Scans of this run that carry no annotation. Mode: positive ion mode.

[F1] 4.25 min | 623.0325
# mass	Rel. Int.
289.9444	784
331.9544	1251
351.9622	826
393.9712	2310
413.9753	1593
415.9700	1215
455.9885	1686
457.9836	708
475.9927	2343
477.9895	3650
540.0057	10000
541.0089	1147
558.0181	3157
623.0317	9938

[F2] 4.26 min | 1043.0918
# mass	Rel. Int.
462.2661	3650
463.2696	1348
480.2756	10000
481.2814	2913
498.2879	5322
499.2903	1737
516.2979	3071
517.3041	903
538.2787	7070
539.2818	2299
540.2832	629
1031.6000	3147
1032.5942	1938
1033.5959	977

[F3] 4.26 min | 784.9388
# mass	Rel. Int.
337.2506	2389
462.2663	8589
463.2704	3010
464.2637	783
480.2762	10000
481.2785	2573
482.2790	841
498.2862	2593
499.2875	789
516.2979	1332
520.2669	2457
538.2809	9102
539.2811	2915
540.2841	894

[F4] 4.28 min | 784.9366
# mass	Rel. Int.
337.2504	2776
462.2649	10000
463.2718	2556
464.2661	882
480.2766	9756
481.2797	2964
482.2800	778
498.2869	3345
499.2922	813
516.2977	1064
520.2689	2070
538.2795	9019
539.2815	2295
540.2785	816

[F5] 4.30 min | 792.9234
# mass	Rel. Int.
337.2530	3047
338.2546	1060
462.2632	10000
463.2701	2605
464.2660	1056
480.2756	8369
481.2862	3213
498.2864	2312
500.2135	2639
516.2900	1080
520.2681	880
538.2831	3862
539.2895	1293
560.2594	1003

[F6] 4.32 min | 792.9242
# mass	Rel. Int.
337.2501	3652
462.2651	10000
463.2709	2517
464.2666	876
480.2754	9346
481.2797	2749
498.2824	2230
499.2806	829
500.2094	1415
516.2967	1101
520.2711	1477
538.2818	4211
539.2886	1465
560.2607	1649

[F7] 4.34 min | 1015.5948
# mass	Rel. Int.
337.2517	2917
338.2515	531
355.2599	775
462.2660	8564
463.2675	2788
464.2808	3853
465.2861	1290
480.2772	10000
481.2738	2952
482.2737	1508
498.2865	6201
499.2967	2128
500.2948	544
516.2986	825

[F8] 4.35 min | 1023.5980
# mass	Rel. Int.
337.2559	1068
462.2676	3887
463.2607	1068
464.2835	2766
480.2760	10000
481.2693	2323
482.2823	1736
496.2662	969
498.1991	1255
498.2871	9453
499.2982	2795
500.2858	1053
516.2961	4370
517.2870	1091

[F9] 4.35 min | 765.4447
# mass	Rel. Int.
319.2351	790
337.2496	2427
355.2538	1174
462.1737	1033
462.2659	8691
463.2671	2751
464.2810	3628
480.2765	10000
481.2796	1952
482.2820	1026
496.2644	852
498.2840	4861
499.2806	1161
516.3055	939

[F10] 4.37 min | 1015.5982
# mass	Rel. Int.
319.2461	847
337.2515	2900
338.2602	1000
462.2670	9404
463.2747	2607
464.2815	4443
465.2829	1265
480.2763	10000
481.2775	3254
482.2741	1339
496.2722	1057
498.2863	5898
499.2950	1373
516.2993	862

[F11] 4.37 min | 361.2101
# mass	Rel. Int.
97.1064	1586
104.0533	682
105.0371	10000
159.1154	671
173.1068	4763
174.0905	933
201.1027	6372
202.1049	1199
202.1299	676
219.1120	6860
220.1043	3064
237.1186	1808
251.1403	966
255.1066	1012

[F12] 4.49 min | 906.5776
# mass	Rel. Int.
309.2608	1799
337.2522	1006
355.2607	4658
356.2666	1186
373.2810	1293
462.2536	844
464.2774	854
480.2774	8604
481.2758	2415
482.2739	679
498.1950	817
498.2856	10000
499.2896	3408
500.2915	1345

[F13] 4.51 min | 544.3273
# mass	Rel. Int.
126.0250	2966
149.1334	749
187.1503	803
215.1738	749
225.1622	866
227.1393	1141
227.1801	984
241.1843	646
347.2636	759
365.2870	1170
366.2867	773
383.2988	955
536.2352	656
542.2459	10000

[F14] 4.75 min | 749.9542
# mass	Rel. Int.
339.2679	547
464.2814	10000
465.2845	3008
466.2825	916
482.2927	1902
483.2963	661
500.3008	888

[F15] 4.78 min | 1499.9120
# mass	Rel. Int.
464.2111	403
464.2827	3765
465.2854	1039
466.2726	419
482.2908	3306
483.2945	961
484.2878	422
500.3025	10000
501.3041	2898
502.3022	773
999.6068	4097
1000.6105	2407
1001.6078	1147

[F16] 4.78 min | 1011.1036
# mass	Rel. Int.
464.1875	896
464.2826	10000
465.2845	3301
466.2856	1012
480.2814	1431
482.2932	5615
483.2945	1902
498.2890	825
500.3019	7603
501.3050	2437
502.3067	976
522.2851	9868
523.2886	2383
524.2853	1064

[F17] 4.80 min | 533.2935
# mass	Rel. Int.
199.1466	146
211.1446	146
305.1594	651
357.1961	145
363.1630	3196
364.1607	583
462.2471	154
475.2809	949
476.2865	158
486.2527	191
515.2633	184
515.2925	237
533.2930	10000

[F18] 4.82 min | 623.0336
# mass	Rel. Int.
289.9442	771
331.9539	1188
351.9586	774
393.9695	2402
413.9769	1732
415.9738	1490
455.9861	2136
457.9837	661
475.9948	2451
477.9890	4057
540.0060	10000
541.0062	1196
558.0176	3541
623.0319	9600

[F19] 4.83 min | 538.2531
# mass	Rel. Int.
148.0049	2786
159.1250	719
166.0558	970
184.0763	881
225.1566	714
251.1764	817
377.2784	1147
413.2692	1501
484.2404	1364
502.2415	1541
520.2357	2402
521.2566	1241
522.2593	714
538.2527	10000

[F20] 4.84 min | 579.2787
# mass	Rel. Int.
148.0063	4956
407.1881	3362
520.2396	2255
524.2737	3108
525.2845	1194
538.2514	10000
539.2491	2255
542.2894	1605
556.2634	8911
557.2025	1271
557.2653	3386
558.2513	1039
560.3027	1379
577.3110	7661

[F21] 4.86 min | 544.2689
# mass	Rel. Int.
109.0717	218
135.1286	216
148.0031	236
149.0923	213
185.1263	293
245.0448	306
249.1600	218
399.3181	216
415.2790	324
487.2657	203
518.1846	200
526.2639	288
542.2550	275
544.2656	10000

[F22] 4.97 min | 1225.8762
# mass	Rel. Int.
355.2623	789
373.2721	10000
374.2756	2681
391.2838	745
799.5771	432
817.5847	1053
818.5873	601

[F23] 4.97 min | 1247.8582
# mass	Rel. Int.
373.2710	1987
374.2755	964
426.3202	791
427.3257	435
431.2753	10000
432.2790	2727
433.2824	405
449.2872	1437
450.2887	494
818.5897	477
839.5650	4578
840.5710	2520
841.5686	663

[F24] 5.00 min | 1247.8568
# mass	Rel. Int.
373.2738	3201
374.2769	1309
391.2831	602
426.3198	983
427.3105	474
431.2738	10000
432.2776	3137
433.2827	703
449.2850	1782
450.2838	472
839.5685	4119
840.5739	1901
841.5668	445
841.5930	532

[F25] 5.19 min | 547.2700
# mass	Rel. Int.
127.0269	562
142.9400	10000
147.0709	562
211.1533	549
305.2762	530
411.3138	1417
429.3392	530
459.2794	663
511.3049	881
512.2939	600
544.2590	574
545.2370	1034
545.2635	1110
545.3291	657

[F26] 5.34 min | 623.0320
# mass	Rel. Int.
289.9431	919
331.9494	1150
351.9579	971
393.9704	2727
413.9767	1782
415.9724	1551
455.9883	2347
457.9813	829
475.9919	2725
477.9881	4628
540.0056	9984
541.0051	1106
558.0165	3666
623.0314	10000

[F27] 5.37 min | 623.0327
# mass	Rel. Int.
289.9420	659
331.9544	1337
351.9585	970
393.9687	2462
413.9755	1563
415.9728	1647
455.9861	2234
457.9849	670
475.9943	2452
477.9902	3967
540.0060	10000
541.0101	1442
558.0186	3367
623.0326	9279

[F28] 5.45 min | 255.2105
# mass	Rel. Int.
117.0736	671
128.0659	895
129.0662	642
131.0878	6997
132.0911	1326
143.0869	3386
155.0914	607
157.0988	931
173.1329	10000
174.1380	2073
185.0878	554
185.1337	6606
186.1449	648
199.1546	548

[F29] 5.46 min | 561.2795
# mass	Rel. Int.
135.1209	609
142.9088	884
142.9412	6567
144.9415	806
148.0075	1952
161.1380	914
245.0481	895
253.1655	633
365.3154	740
378.1732	621
381.1797	693
461.3047	836
528.3091	3547
561.2787	10000

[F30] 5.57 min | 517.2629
# mass	Rel. Int.
157.0998	1230
159.1151	1660
185.1345	1404
199.1474	1859
209.1340	1718
211.1494	1577
227.1455	2391
337.2517	2732
401.2808	1641
419.2944	2646
437.2948	10000
438.3031	2852
462.2704	3167
478.3324	1192

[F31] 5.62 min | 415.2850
# mass	Rel. Int.
105.0535	684
107.0903	649
109.1059	859
133.1035	785
135.1091	724
145.1028	832
147.1213	927
151.1145	893
171.1241	1042
184.0732	1556
187.1476	656
201.1518	704
395.2785	697
415.2792	10000

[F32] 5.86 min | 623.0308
# mass	Rel. Int.
289.9413	838
331.9529	1373
351.9607	983
393.9709	2323
413.9767	1316
415.9767	1221
455.9856	2082
457.9821	599
475.9927	2302
477.9901	3710
540.0060	10000
541.0046	1039
558.0168	2978
623.0339	7777

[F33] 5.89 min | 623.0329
# mass	Rel. Int.
289.9415	745
331.9550	1436
351.9534	735
353.9528	725
393.9722	2349
413.9726	1699
415.9721	1646
455.9843	2428
475.9933	2256
477.9898	3891
540.0056	10000
541.0102	1276
558.0179	3450
623.0319	9300

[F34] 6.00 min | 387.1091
# mass	Rel. Int.
153.0719	862
228.0939	417
229.1002	409
233.0365	1696
251.0489	777
327.0763	10000
328.0799	1448
349.0597	706

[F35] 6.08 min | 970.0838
# mass	Rel. Int.
199.0279	504
217.0193	466
349.0596	10000
350.0613	1531
351.0614	919
469.3219	466
469.3681	462
470.3408	445
644.0040	1608
645.3772	1116
645.4160	1193
646.4080	1355

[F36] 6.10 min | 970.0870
# mass	Rel. Int.
217.0281	612
349.0589	10000
350.0140	715
350.0605	1971
351.0679	519
367.0754	491
469.3449	551
469.3802	431
644.0128	1925
644.9869	523
645.3912	630
646.3874	409

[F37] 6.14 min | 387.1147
# mass	Rel. Int.
153.0693	1002
171.0776	536
213.1646	621
215.0249	760
229.0985	793
233.0359	3010
251.0373	1597
327.0186	1328
327.0759	10000
328.0351	771
328.0769	2084
329.0804	616
346.2678	2111
349.0569	1339

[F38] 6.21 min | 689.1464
# mass	Rel. Int.
339.2859	755
349.0566	8037
350.0623	2036
361.2690	516
363.0719	10000
364.0739	1814
364.1908	425
364.2271	434
365.1364	3203
365.2012	464
365.2432	599
366.1329	599

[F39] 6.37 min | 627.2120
# mass	Rel. Int.
301.1399	10000
302.1426	2378
349.0560	1326
624.0320	938

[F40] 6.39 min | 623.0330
# mass	Rel. Int.
289.9440	897
301.1393	1124
331.9551	1032
351.9627	994
393.9685	2255
413.9754	1643
415.9735	1350
455.9882	2047
475.9941	2232
477.9864	3845
540.0059	10000
541.0079	1117
558.0164	3649
623.0318	8353

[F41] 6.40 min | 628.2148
# mass	Rel. Int.
301.1395	10000
302.1450	2144
349.0613	1284

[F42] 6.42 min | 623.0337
# mass	Rel. Int.
289.9448	986
301.1380	1571
331.9508	1082
351.9543	1074
393.9673	2444
413.9759	1576
415.9688	1726
455.9858	1830
475.9972	2424
477.9879	4680
540.0053	9853
541.0096	1269
558.0149	3403
623.0347	10000

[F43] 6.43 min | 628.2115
# mass	Rel. Int.
301.1393	10000
302.1449	1698
349.0571	1348

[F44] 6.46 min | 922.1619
# mass	Rel. Int.
301.1408	10000
302.1402	1437
303.1483	645
644.0360	406

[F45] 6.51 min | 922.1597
# mass	Rel. Int.
301.0826	757
301.1400	10000
302.1396	1202

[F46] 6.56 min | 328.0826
# mass	Rel. Int.
142.0786	765
152.0674	5612
153.0685	4565
154.0746	1456
168.0605	906
169.0643	943
215.0264	3787
228.0953	1890
229.0936	1224
232.9853	728
233.0369	10000
234.0432	753
251.0464	5396
252.0525	1468

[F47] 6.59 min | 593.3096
# mass	Rel. Int.
151.0756	569
175.0799	405
245.0809	1064
301.1351	5396
302.1418	810
313.1780	719
315.0438	418
315.1567	10000
316.1666	1693

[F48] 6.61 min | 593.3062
# mass	Rel. Int.
151.0769	484
161.0560	506
245.0860	869
262.9238	684
292.0024	591
301.1397	5244
302.1461	1560
303.1577	577
313.1901	698
315.0941	819
315.1567	10000
316.1086	555
316.1546	1610
452.2119	499

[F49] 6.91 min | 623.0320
# mass	Rel. Int.
289.9439	997
331.9543	1312
351.9598	970
393.9691	2445
413.9769	1416
415.9743	1411
455.9867	1746
457.9832	868
475.9930	2592
477.9888	3769
540.0070	10000
541.0082	1621
558.0170	3501
623.0314	9750

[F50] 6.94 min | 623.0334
# mass	Rel. Int.
331.9543	1406
351.9625	885
393.9726	2873
395.9682	658
413.9737	1525
415.9727	1411
455.9882	2141
457.9865	754
475.9953	2952
477.9902	4519
540.0054	10000
541.0145	1372
558.0197	3550
623.0333	9216

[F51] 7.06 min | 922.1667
# mass	Rel. Int.
108.9224	428
184.0723	956
301.0604	578
301.1395	10000
302.1427	2457
366.9088	450
447.2558	450
644.0062	817

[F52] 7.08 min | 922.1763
# mass	Rel. Int.
184.0760	569
226.9519	508
301.1422	10000
302.1425	2052
407.1240	459
644.0181	484

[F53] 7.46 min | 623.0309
# mass	Rel. Int.
289.9368	999
331.9550	1546
351.9515	980
393.9676	3040
413.9787	2313
415.9753	1515
455.9894	2778
475.9929	2455
477.9850	4888
478.9782	793
540.0029	10000
541.0018	1403
558.0159	3900
623.0312	9587

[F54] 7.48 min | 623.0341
# mass	Rel. Int.
289.9472	567
331.9525	1256
351.9610	1096
393.9709	2289
413.9739	1690
415.9683	1355
455.9862	2071
457.9806	645
475.9953	2182
477.9897	3766
540.0057	10000
541.0023	1337
558.0145	2787
623.0319	9564

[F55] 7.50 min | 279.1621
# mass	Rel. Int.
105.0757	1116
149.0257	10000
150.0253	509
167.0325	527
191.0815	1055
205.1019	864
218.1077	454
233.1220	417

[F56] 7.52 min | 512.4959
# mass	Rel. Int.
102.0986	619
134.9950	505
240.0760	534
256.2622	10000
257.2704	1103
274.2682	2007
283.2625	8511
284.2680	2042
311.2836	498
512.5026	3652

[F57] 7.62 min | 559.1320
# mass	Rel. Int.
179.0518	544
184.0697	637
200.9653	544
216.9175	567
226.9580	1165
262.1145	559
284.3087	536
387.2599	567
400.8937	551
455.3363	559
559.1320	10000

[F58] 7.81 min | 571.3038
# mass	Rel. Int.
126.9469	3335
186.0639	1677
210.0340	1383
223.0706	1859
242.0160	1533
467.3551	4419
468.3557	10000
469.3557	2886
489.3271	1245
492.3347	1208
507.3380	2974
524.3049	3203
525.3058	1239
571.3004	7954

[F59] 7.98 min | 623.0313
# mass	Rel. Int.
289.9412	823
331.9511	1304
351.9517	1269
393.9712	2550
413.9778	1729
415.9695	1217
455.9892	1767
457.9837	721
475.9921	2784
477.9904	4262
540.0037	10000
541.0085	1272
558.0194	3312
623.0344	9636

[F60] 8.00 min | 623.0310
# mass	Rel. Int.
289.9398	869
290.9279	585
331.9544	1251
351.9578	994
393.9722	2348
413.9736	1018
415.9711	1517
455.9862	1963
475.9928	2358
477.9878	3341
540.0067	10000
541.0095	884
558.0206	3210
623.0313	7297

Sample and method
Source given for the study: animalia
Mass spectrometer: maXis
Preparation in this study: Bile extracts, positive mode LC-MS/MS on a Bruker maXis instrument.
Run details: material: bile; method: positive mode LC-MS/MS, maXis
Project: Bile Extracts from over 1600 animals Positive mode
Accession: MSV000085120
